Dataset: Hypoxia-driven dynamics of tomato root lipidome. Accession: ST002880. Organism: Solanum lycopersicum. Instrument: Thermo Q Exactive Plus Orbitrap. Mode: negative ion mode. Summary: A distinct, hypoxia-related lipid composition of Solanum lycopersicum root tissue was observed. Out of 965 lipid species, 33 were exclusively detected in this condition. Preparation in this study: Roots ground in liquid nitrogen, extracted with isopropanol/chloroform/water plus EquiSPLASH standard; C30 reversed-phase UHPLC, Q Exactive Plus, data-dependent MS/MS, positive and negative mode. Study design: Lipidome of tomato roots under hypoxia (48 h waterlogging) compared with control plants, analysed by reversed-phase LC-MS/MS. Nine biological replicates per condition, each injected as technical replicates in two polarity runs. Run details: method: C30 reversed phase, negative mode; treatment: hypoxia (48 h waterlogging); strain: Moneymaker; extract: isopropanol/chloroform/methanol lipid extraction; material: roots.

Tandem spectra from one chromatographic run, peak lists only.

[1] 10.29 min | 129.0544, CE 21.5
85.0279   100
99.9244   86
101.0231   58
65.9933   30

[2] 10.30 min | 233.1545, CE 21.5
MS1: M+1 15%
233.1541   100
188.9422   1
83.0488   1
217.7584   1

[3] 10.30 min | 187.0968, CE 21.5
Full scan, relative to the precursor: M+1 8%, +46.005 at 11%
187.0968   100
125.0959   48
159.8928   16
158.8923   13
143.8977   11
142.8969   6
99.9244   3
113.9248   3
126.0993   2
169.0871   2
74.0797   2

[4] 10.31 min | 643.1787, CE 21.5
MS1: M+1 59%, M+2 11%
158.9745   100
68.9888   60
115.9193   44
68.9846   43
100.9321   24
426.1091   5
374.9442   4
296.9732   4

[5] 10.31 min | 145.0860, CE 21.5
115.9194   100
100.9322   61
116.9193   10
101.9324   6
99.9242   6
101.0594   4

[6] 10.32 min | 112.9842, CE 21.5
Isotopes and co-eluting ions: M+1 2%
68.9943   100
112.9842   9

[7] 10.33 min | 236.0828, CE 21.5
178.0401   100
176.0242   56
103.9187   32
174.0090   26
91.9298   15
107.9253   14
236.0844   13
145.9297   12
135.9931   11
190.9269   9

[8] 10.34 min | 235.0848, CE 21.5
145.0156   100
146.9585   79
90.9320   67
106.9271   49
202.9390   30
173.0104   28
128.9841   22

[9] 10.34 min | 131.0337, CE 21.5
113.9249   100
99.9244   41
87.0435   33
131.0335   18
85.0644   14
98.9381   7
93.0924   5

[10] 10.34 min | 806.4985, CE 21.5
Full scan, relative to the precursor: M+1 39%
277.2173   100
806.4950   57
546.2892   6
279.2326   5

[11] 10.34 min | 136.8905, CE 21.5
136.8905   100
93.0334   20
71.0949   10
71.0989   7
53.0039   4
50.9392   4

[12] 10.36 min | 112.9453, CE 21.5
68.9942   100

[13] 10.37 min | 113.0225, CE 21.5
68.9942   100

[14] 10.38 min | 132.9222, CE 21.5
115.9194   100
132.9223   19
100.9322   10
116.9194   5

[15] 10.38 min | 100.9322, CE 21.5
100.9322   100
69.0669   7
69.0627   3

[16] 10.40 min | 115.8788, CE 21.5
99.9244   100
70.6451   13

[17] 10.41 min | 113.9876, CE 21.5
68.9943   100
69.9976   78
97.9299   29
113.9876   18

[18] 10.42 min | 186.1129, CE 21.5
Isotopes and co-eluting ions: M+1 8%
186.1129   100
125.0959   67
158.8919   42
142.8969   24
70.9957   13
70.9915   6
160.0700   4
127.8889   3
78.0184   3

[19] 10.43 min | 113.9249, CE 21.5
113.9249   100
68.9943   32
69.9976   27
97.9298   14
70.9018   4

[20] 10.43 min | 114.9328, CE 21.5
114.9328   100
99.9243   67
68.9943   12
97.9298   10

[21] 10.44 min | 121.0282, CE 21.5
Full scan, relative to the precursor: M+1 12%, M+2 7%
121.0282   100
70.5353   11
70.5310   5
94.0285   4
83.2071   2

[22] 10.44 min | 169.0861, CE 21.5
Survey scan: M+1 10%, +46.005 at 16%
125.0959   100
169.0861   41
125.0593   10
71.0487   8
97.0644   5

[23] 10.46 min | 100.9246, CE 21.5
100.9322   100
99.9243   34
100.9246   33
100.9654   1
100.8954   1

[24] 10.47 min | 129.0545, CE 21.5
70.0790   100
85.0280   64
70.0747   58
99.9245   54
101.0226   24
129.0545   24
111.9175   17

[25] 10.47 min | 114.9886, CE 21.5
99.9243   100
97.9299   13
68.9943   13
70.8813   8

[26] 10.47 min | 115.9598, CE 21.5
99.9243   100
69.5992   14

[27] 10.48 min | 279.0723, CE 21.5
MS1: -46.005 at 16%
129.0181   100
173.0084   28
261.9762   26
245.0379   22
85.0283   22
266.1258   22
200.2478   19

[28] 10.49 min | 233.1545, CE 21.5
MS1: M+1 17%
233.1543   100
70.6554   4
188.9408   1
210.9377   1

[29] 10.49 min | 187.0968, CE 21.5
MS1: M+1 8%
187.0969   100
125.0959   46
159.8929   21
143.8979   13
158.8920   13
142.8969   11
115.9194   3
113.9248   3
99.9243   3
126.0993   3
143.1063   2

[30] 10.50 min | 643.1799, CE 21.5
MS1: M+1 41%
158.9745   100
115.9194   42
100.9321   20
158.8421   6
341.9641   5
85.0720   5
323.8336   5
111.9834   5
303.2241   5
430.4488   5
395.4741   5
135.9375   5
66.0406   5
308.8501   4

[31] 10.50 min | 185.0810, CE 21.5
156.8937   100
141.0910   75
140.8987   68
185.0809   55
69.9212   51
69.9170   18
125.0960   16
123.0801   16
60.0376   6
164.1320   5

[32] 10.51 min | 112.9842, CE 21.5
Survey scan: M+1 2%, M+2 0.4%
68.9943   100
112.9843   10

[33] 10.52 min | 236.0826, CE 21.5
178.0403   100
176.0243   73
103.9188   21
236.0829   20
174.0085   20
91.9299   17
145.9295   10
190.9292   8

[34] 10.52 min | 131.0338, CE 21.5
113.9250   100
87.0438   44
99.9243   34
71.0257   29
85.0644   21
131.0338   19
97.0423   5

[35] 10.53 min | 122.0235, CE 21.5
122.0233   100
70.1886   58
94.0284   30
94.6159   7
89.3865   6
63.2450   6
67.1258   6
51.1112   5
75.1904   5

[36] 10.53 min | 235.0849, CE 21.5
145.0158   100
90.9319   59
146.9584   39
128.9839   24
103.9188   23
102.9317   20
227.8227   17
87.0017   16
65.8907   15
164.1832   15
178.0406   14
88.9911   13

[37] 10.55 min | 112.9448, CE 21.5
68.9943   100

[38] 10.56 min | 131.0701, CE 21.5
113.9249   100
99.9244   38
87.0437   26
131.0700   22
85.0643   9
98.9379   5

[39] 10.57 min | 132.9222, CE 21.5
115.9194   100
132.9222   22
100.9322   9
116.9195   5

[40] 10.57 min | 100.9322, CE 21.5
100.9322   100
83.9291   1

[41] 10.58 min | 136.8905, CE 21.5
136.8905   100
93.0332   20
124.1644   3

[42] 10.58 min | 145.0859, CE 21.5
115.9194   100
100.9322   73
116.9193   10
101.9322   8
99.9244   7
116.9273   4

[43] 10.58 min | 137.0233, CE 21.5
70.0306   100
137.0231   58
93.0332   51
108.0203   14
130.0412   10

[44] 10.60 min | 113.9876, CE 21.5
68.9943   100
69.9976   93
97.9299   31
113.9877   20

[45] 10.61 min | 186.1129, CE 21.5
186.1127   100
69.0080   79
125.0959   64
158.8924   16
142.8973   14

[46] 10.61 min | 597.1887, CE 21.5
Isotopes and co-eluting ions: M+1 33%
158.9745   100
69.0146   93
115.9193   37
100.9322   17
112.9842   11
125.0960   8

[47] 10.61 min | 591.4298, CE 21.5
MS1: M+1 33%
257.2122   100
591.4294   35
333.2105   9
71.0265   8

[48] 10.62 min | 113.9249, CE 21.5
113.9249   100
68.9943   40
69.9976   35
97.9299   9

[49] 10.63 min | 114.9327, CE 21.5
114.9327   100
99.9243   75
68.9942   15
97.9298   9

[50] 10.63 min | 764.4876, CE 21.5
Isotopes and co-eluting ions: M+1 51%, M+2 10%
764.4874   100
279.2331   83
277.2174   65
502.2580   6
84.9457   5
413.2111   4

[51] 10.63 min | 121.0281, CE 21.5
121.0282   100
70.9373   12
70.9406   4
94.0284   3
70.9199   2
63.0570   2

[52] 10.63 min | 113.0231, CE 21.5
68.9942   100

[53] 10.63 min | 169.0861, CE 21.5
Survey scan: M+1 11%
125.0958   100
169.0862   45
71.0486   12
97.0645   10
125.0593   9
83.0486   5

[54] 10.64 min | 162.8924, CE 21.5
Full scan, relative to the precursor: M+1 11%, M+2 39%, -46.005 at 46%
162.8926   100
68.9869   35
68.9911   8
118.9231   6
118.9916   6
119.0490   6
116.9194   2
117.9189   2
142.9249   2
102.1411   2
99.9244   1
66.9808   1
84.1106   1
143.8360   1

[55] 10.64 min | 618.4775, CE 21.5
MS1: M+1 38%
618.4773   100
534.5026   2
455.8501   1
351.2431   1
134.8936   1
340.7328   1
63.0649   1
64.9592   1

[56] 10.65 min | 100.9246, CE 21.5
100.9322   100
99.9243   33
100.9246   30
100.9659   1
100.9021   1

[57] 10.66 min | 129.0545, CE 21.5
99.9245   100
85.0280   86
84.9371   51
129.0547   40

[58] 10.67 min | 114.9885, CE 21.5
99.9243   100
97.9300   14
68.9943   14

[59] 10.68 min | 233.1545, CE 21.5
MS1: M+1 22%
233.1542   100
83.0485   2
188.9419   1
102.1335   1

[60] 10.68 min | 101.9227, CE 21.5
99.9244   100
101.9226   54
